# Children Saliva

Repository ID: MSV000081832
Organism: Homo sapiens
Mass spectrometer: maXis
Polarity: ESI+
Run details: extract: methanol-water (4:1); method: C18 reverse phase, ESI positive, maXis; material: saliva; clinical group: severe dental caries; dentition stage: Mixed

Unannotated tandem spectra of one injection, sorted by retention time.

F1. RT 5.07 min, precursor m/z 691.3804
[
• 283.152/100.0
• 207.098/93.0
• 345.188/81.2
• 315.176/56.7
• 177.087/53.2
• 284.151/31.3
• 659.372/23.2
• 346.186/18.6
• 359.202/16.3
• 313.161/16.0
]

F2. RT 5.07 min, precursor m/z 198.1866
[
• 198.186/100.0
• 158.006/92.1
• 106.991/28.9
• 176.014/24.1
• 181.122/15.8
• 187.987/15.6
• 163.152/15.0
• 115.032/12.9
• 123.078/11.2
• 156.978/10.7
]

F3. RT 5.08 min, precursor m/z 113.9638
[
• 113.965/100.0
• 90.947/14.3
]

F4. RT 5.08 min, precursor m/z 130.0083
[
• 130.009/100.0
• 106.990/30.1
• 113.059/26.5
• 120.029/26.2
• 123.033/24.7
• 88.983/23.2
• 78.996/15.5
• 119.973/15.2
• 102.084/8.3
]

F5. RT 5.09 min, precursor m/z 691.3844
[
• 283.151/100.0
• 345.187/79.3
• 207.099/69.8
• 177.089/53.2
• 315.177/44.0
• 316.183/15.5
• 301.161/11.7
• 659.384/9.9
• 346.188/9.8
• 659.350/9.0
]

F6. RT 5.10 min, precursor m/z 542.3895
[
• 542.385/100.0
• 101.061/95.9
• 525.359/88.4
• 317.179/34.4
• 214.985/31.0
• 521.996/29.6
• 431.223/28.6
• 207.092/27.5
• 323.259/26.9
• 354.096/26.9
]

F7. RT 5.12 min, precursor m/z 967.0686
[
• 922.008/100.0
• 923.016/21.2
• 789.972/11.5
• 321.930/11.1
• 924.016/6.0
• 225.189/5.6
• 677.979/5.6
• 947.601/5.0
• 565.950/5.0
• 546.218/4.7
]

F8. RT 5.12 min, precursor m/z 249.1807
[
• 249.184/100.0
• 134.047/34.1
• 231.135/30.9
• 115.960/28.0
• 164.078/27.7
• 149.080/24.1
• 172.116/24.1
• 207.966/24.1
• 226.937/24.1
• 203.019/19.6
]

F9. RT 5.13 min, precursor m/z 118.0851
[
• 118.087/100.0
• 90.902/14.0
• 112.978/10.7
• 100.041/10.2
]

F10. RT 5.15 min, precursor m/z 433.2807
[
• 119.086/100.0
• 415.212/71.3
• 207.100/24.3
• 416.210/23.2
• 135.078/21.3
• 177.090/12.1
• 281.138/12.1
• 283.151/12.1
• 401.253/9.6
• 282.144/8.8
]

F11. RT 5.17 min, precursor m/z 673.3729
[
• 177.088/100.0
• 207.099/87.8
• 359.204/70.5
• 283.151/65.6
• 673.375/40.3
• 360.206/13.4
• 377.219/11.6
• 208.097/6.6
• 284.154/6.0
• 178.092/5.7
]

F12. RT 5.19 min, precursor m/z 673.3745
[
• 283.152/100.0
• 207.099/87.4
• 359.204/64.2
• 177.088/56.1
• 673.374/42.2
• 284.154/14.9
• 377.217/14.1
• 360.206/13.9
• 208.105/11.4
• 329.193/9.2
]

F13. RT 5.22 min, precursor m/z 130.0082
[
• 130.007/100.0
• 83.044/29.4
• 112.052/24.5
• 86.020/21.5
• 97.004/21.0
• 122.019/20.7
]

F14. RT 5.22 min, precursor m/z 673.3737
[
• 283.151/100.0
• 315.177/71.0
• 207.104/56.6
• 359.206/34.1
• 208.101/29.6
• 177.090/26.3
• 226.106/26.3
• 370.000/20.3
• 505.453/19.7
• 607.732/19.7
]

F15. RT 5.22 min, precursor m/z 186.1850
[
• 186.185/100.0
• 163.113/24.5
• 145.933/16.9
• 163.939/16.9
• 105.936/13.1
• 103.058/12.7
• 145.012/12.7
• 144.961/12.4
• 98.961/12.3
• 127.970/9.8
]

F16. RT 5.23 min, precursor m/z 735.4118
[
• 207.099/100.0
• 359.203/73.5
• 283.152/69.2
• 703.388/56.7
• 177.088/50.9
• 704.387/30.6
• 329.193/23.5
• 673.369/21.4
• 178.086/11.8
• 208.103/9.6
]

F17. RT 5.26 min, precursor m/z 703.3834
[
• 207.099/100.0
• 359.208/88.2
• 283.151/63.7
• 177.089/52.5
• 389.220/16.9
• 117.084/15.6
• 360.207/15.4
• 377.220/11.9
• 165.162/10.6
• 284.157/10.3
]

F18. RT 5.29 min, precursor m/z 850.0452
[
• 807.998/100.0
• 850.054/43.7
• 809.003/16.2
• 173.993/10.8
• 378.079/10.8
• 276.971/10.7
• 655.968/10.0
• 482.984/9.9
• 337.070/9.1
• 643.505/9.0
]

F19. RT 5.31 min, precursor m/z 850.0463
[
• 808.004/100.0
• 850.052/63.2
• 675.980/36.9
• 808.996/21.0
• 523.958/12.9
• 259.955/12.8
• 655.976/12.5
• 802.815/12.3
• 147.043/12.0
• 247.240/11.8
]

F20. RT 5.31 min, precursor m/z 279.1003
[
• 89.023/100.0
• 228.912/85.8
• 184.087/79.2
• 149.024/75.5
• 213.163/69.8
• 219.107/68.8
• 154.075/54.7
• 210.851/54.7
• 255.992/54.7
• 261.207/51.9
]

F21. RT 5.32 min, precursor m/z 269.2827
[
• 251.195/100.0
• 111.107/63.6
• 207.174/52.6
• 187.151/51.6
• 125.127/48.5
• 267.259/47.4
• 95.084/41.7
• 183.177/39.6
• 155.107/39.1
• 225.089/34.9
]

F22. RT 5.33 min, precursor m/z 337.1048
[
• 337.101/100.0
• 228.988/15.6
• 295.137/12.0
• 125.055/10.8
• 223.222/10.0
• 277.262/9.9
• 258.046/9.8
• 278.913/9.8
• 292.231/9.7
• 318.190/9.7
]

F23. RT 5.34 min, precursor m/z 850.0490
[
• 808.003/100.0
• 850.049/32.4
• 809.029/18.7
• 675.995/10.7
• 655.973/9.1
• 543.973/8.7
• 564.976/7.8
• 285.953/7.1
• 245.934/6.9
• 490.843/6.9
]

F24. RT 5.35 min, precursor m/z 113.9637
[
• 114.091/100.0
• 113.964/81.1
• 114.120/13.5
• 113.009/7.7
• 113.072/2.9
]

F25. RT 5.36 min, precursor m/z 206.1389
[
• 206.135/100.0
• 184.091/30.8
• 175.100/30.1
• 138.966/21.6
• 183.008/18.2
]

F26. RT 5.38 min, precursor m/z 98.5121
[
• 87.003/100.0
• 96.010/66.5
• 77.998/37.0
• 90.009/18.0
• 84.001/9.9
]

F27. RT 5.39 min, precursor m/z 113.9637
[
• 113.963/100.0
• 108.962/13.5
]

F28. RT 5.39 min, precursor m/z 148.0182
[
• 130.013/100.0
• 123.963/48.7
• 122.969/24.9
• 129.934/22.1
• 121.965/21.8
• 107.006/21.2
• 87.046/17.8
• 131.932/17.2
]

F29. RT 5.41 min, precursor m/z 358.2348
[
• 358.234/100.0
• 175.040/5.3
• 184.117/3.5
• 243.098/3.5
• 294.265/3.4
• 160.968/3.2
• 300.042/3.1
• 131.927/3.1
• 231.104/3.0
• 225.122/3.0
]

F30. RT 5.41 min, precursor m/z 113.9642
[
• 113.965/100.0
• 90.956/8.6
• 93.876/5.8
• 103.008/5.0
]

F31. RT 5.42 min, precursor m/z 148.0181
[
• 123.965/100.0
• 148.016/41.8
• 105.949/4.5
]

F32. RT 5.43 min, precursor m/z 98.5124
[
• 87.007/100.0
]

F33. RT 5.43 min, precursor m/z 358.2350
[
• 358.232/100.0
• 356.297/23.2
• 341.198/16.4
• 104.999/15.7
• 201.089/14.3
• 198.032/14.1
• 133.033/13.0
• 203.108/12.9
• 288.177/11.8
• 265.245/10.9
]

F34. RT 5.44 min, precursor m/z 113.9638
[
• 113.964/100.0
• 90.948/61.4
• 104.005/19.3
• 98.062/5.0
]

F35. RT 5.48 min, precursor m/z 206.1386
[
• 206.136/100.0
• 76.076/36.1
• 149.035/17.0
• 185.009/15.8
• 189.164/11.4
• 109.096/6.8
• 170.115/3.4
• 189.105/3.4
]

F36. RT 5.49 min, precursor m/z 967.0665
[
• 922.009/100.0
• 923.008/28.4
• 789.982/10.5
• 680.544/6.5
• 720.188/6.4
• 866.746/6.2
• 924.013/6.1
• 574.241/5.9
• 315.194/5.5
• 771.115/5.3
]

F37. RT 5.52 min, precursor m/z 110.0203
[
• 97.011/100.0
• 99.947/76.0
• 110.017/26.9
• 98.115/16.3
]

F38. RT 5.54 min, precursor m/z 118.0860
[
• 118.086/100.0
• 117.955/13.3
• 116.975/10.6
• 118.367/3.8
]

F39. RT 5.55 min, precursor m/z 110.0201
[
• 110.019/100.0
• 99.946/95.1
]

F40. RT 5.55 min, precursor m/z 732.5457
[
• 732.544/100.0
• 184.074/36.4
• 101.065/18.6
• 439.790/17.0
• 175.129/16.6
• 156.983/16.5
• 293.916/16.3
• 117.090/14.0
• 501.420/14.0
• 317.201/13.8
]

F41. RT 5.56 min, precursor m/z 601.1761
[
• 601.176/100.0
• 317.213/95.5
• 241.146/55.9
• 311.255/54.2
• 562.316/49.7
• 427.183/49.2
• 237.174/48.6
• 337.970/48.6
• 163.073/46.4
• 332.084/44.1
]

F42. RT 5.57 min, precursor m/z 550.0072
[
• 526.994/100.0
• 538.505/24.9
• 527.496/22.9
• 525.939/21.2
• 547.646/15.9
• 530.174/15.2
• 539.539/14.9
• 186.944/14.7
• 187.093/14.7
• 454.927/13.9
]

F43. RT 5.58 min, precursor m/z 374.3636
[
• 374.361/100.0
• 107.088/19.5
• 307.286/16.6
• 131.053/16.0
• 269.916/14.7
• 327.061/14.1
• 222.972/13.6
• 226.007/13.4
• 278.179/12.9
• 313.103/12.6
]

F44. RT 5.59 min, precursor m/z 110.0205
[
• 110.019/100.0
• 99.016/64.5
• 90.006/59.0
• 77.999/54.6
• 98.011/47.5
• 86.987/47.0
• 98.957/24.6
]

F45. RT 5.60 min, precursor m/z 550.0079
[
• 526.991/100.0
• 115.961/55.7
• 538.500/45.3
• 268.143/37.6
• 394.702/36.6
• 174.082/35.9
• 533.237/34.2
• 530.991/33.5
• 253.145/31.5
• 234.982/30.9
]

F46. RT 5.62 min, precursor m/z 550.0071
[
• 526.995/100.0
• 115.961/84.4
• 538.495/36.4
• 526.948/32.1
• 121.061/30.1
• 503.984/29.8
• 370.812/27.6
• 527.977/27.3
• 399.021/26.1
• 539.502/26.1
]

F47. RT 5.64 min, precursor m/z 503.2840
[
• 177.090/100.0
• 207.100/100.0
• 440.738/74.4
• 361.279/57.3
• 253.138/50.8
• 178.093/42.7
• 284.167/40.2
• 250.109/38.2
• 442.944/37.8
• 362.282/37.0
]

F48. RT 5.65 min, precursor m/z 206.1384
[
• 206.141/100.0
• 83.049/24.5
• 171.044/22.6
• 119.083/19.8
• 163.941/19.8
• 108.092/18.7
• 75.063/17.9
• 106.076/15.4
• 187.150/13.3
• 199.991/12.1
]

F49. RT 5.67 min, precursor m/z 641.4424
[
• 101.059/100.0
• 217.144/71.8
• 295.124/39.9
• 159.098/27.9
• 280.914/26.5
• 177.175/25.5
• 333.226/23.1
• 141.059/22.8
• 287.168/22.5
• 309.007/22.5
]

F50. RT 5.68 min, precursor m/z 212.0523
[
• 212.054/100.0
• 172.959/21.1
• 85.104/18.0
• 111.116/18.0
• 193.082/16.1
• 116.964/10.6
• 174.985/10.6
• 195.137/10.6
• 206.974/9.2
]

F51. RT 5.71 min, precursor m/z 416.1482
[
• 416.147/100.0
• 230.130/12.4
• 229.126/6.5
• 350.922/2.9
• 231.135/2.7
• 187.024/2.6
• 184.075/2.4
• 303.129/2.4
• 197.144/2.3
• 140.072/2.2
]

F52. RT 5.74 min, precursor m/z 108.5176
[
• 98.511/100.0
• 83.000/25.8
• 89.507/25.5
• 98.318/5.8
• 90.102/2.8
]

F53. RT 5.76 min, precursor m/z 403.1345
[
• 113.962/100.0
• 211.930/91.7
• 403.139/58.6
• 375.115/55.1
• 117.092/46.9
• 239.118/41.3
• 339.079/41.3
• 99.040/37.4
• 131.976/35.8
• 351.232/35.0
]

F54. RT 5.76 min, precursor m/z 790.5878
[
• 790.584/100.0
• 184.074/18.4
• 291.210/18.4
• 115.078/16.5
• 117.089/15.6
• 785.917/15.0
• 400.183/13.7
• 704.783/13.5
• 656.739/12.6
• 774.567/12.5
]

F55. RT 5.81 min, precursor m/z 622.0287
[
• 622.030/100.0
• 540.017/8.2
• 393.972/5.8
• 558.011/5.6
• 331.961/4.7
• 351.962/4.1
• 455.994/4.0
• 105.038/3.4
• 423.895/3.3
• 223.933/3.1
]

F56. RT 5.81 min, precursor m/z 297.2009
[
• 297.202/100.0
• 242.135/41.1
• 241.132/40.3
• 279.231/28.6
• 185.074/21.4
• 145.104/20.0
• 97.101/18.0
• 257.152/17.5
• 213.886/17.0
• 252.270/16.9
]

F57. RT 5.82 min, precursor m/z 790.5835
[
• 790.580/100.0
• 184.071/54.5
• 553.511/49.6
• 557.169/36.6
• 291.211/35.8
• 278.845/35.1
• 471.019/33.6
• 582.520/33.6
• 178.999/32.1
• 728.010/31.3
]

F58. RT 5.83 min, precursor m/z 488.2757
[
• 177.087/100.0
• 207.100/96.6
• 283.152/96.2
• 163.073/66.6
• 179.102/59.1
• 254.082/43.8
• 418.216/41.6
• 239.139/40.0
• 359.206/39.7
• 208.101/38.1
]

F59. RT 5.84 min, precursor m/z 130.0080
[
• 130.006/100.0
• 88.979/45.8
• 103.944/44.4
• 86.020/31.9
• 125.008/22.7
]

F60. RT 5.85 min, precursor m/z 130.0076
[
• 130.011/100.0
• 78.994/14.0
]
